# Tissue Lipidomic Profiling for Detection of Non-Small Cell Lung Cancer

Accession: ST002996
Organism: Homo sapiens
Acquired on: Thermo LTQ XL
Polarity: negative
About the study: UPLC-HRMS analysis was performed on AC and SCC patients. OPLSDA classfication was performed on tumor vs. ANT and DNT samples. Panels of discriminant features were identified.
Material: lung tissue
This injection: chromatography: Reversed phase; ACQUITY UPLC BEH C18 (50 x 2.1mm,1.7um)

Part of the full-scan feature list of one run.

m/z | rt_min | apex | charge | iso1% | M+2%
179.0339 | 11.87 | 2.8e4 | - | - | -
164.0087 | 11.89 | 1.2e5 | - | - | -
299.9183 | 11.89 | 9.8e4 | - | - | -
136.8901 | 11.89 | 4.8e4 | - | - | -
197.9620 | 11.89 | 4.5e4 | - | - | -
209.0093 | 11.89 | 4.1e4 | - | - | -
173.1170 | 11.89 | 3.3e4 | - | - | -
777.6045 | 11.89 | 2.9e4 | - | - | -
160.0502 | 11.91 | 4.2e4 | - | - | -
215.1278 | 11.91 | 3.2e4 | - | - | -
172.8291 | 11.91 | 2.8e4 | - | - | -
726.6256 | 11.93 | 1.4e5 | 1 | 43 | -
830.6308 | 11.93 | 5.1e4 | - | - | -
223.0099 | 11.93 | 5.0e4 | - | - | -
195.0238 | 11.93 | 4.2e4 | - | - | -
168.8349 | 11.93 | 3.6e4 | - | - | -
803.5655 | 11.93 | 3.6e4 | - | - | -
377.0854 | 11.93 | 3.6e4 | - | - | -
154.9723 | 11.93 | 3.2e4 | - | - | -
192.0038 | 11.93 | 3.1e4 | - | - | -
124.0024 | 11.93 | 3.0e4 | - | - | -
176.8576 | 11.93 | 2.7e4 | - | - | -
134.8931 | 11.94 | 1.5e5 | - | - | -
840.6555 | 11.94 | 6.0e4 | 1 | 70 | -
376.0853 | 11.94 | 5.9e4 | - | - | -
908.6430 | 11.94 | 5.3e4 | - | - | -
206.0196 | 11.94 | 5.1e4 | - | - | -
122.0061 | 11.94 | 3.0e4 | - | - | -
106.0394 | 11.94 | 3.0e4 | - | - | -
716.5957 | 11.97 | 1.6e5 | 1 | 60 | 36
175.0248 | 11.97 | 5.4e4 | - | - | -
212.8484 | 11.97 | 4.5e4 | - | - | -
226.8003 | 11.97 | 4.2e4 | - | - | -
743.6144 | 11.99 | 1.4e5 | 1 | 46 | -
134.0344 | 11.99 | 6.5e4 | - | - | -
237.0256 | 11.99 | 6.3e4 | - | - | -
381.2791 | 11.99 | 3.7e4 | - | - | -
174.8596 | 11.99 | 3.7e4 | - | - | -
219.0147 | 11.99 | 3.2e4 | - | - | -
255.2322 | 11.99 | 3.0e4 | - | - | -
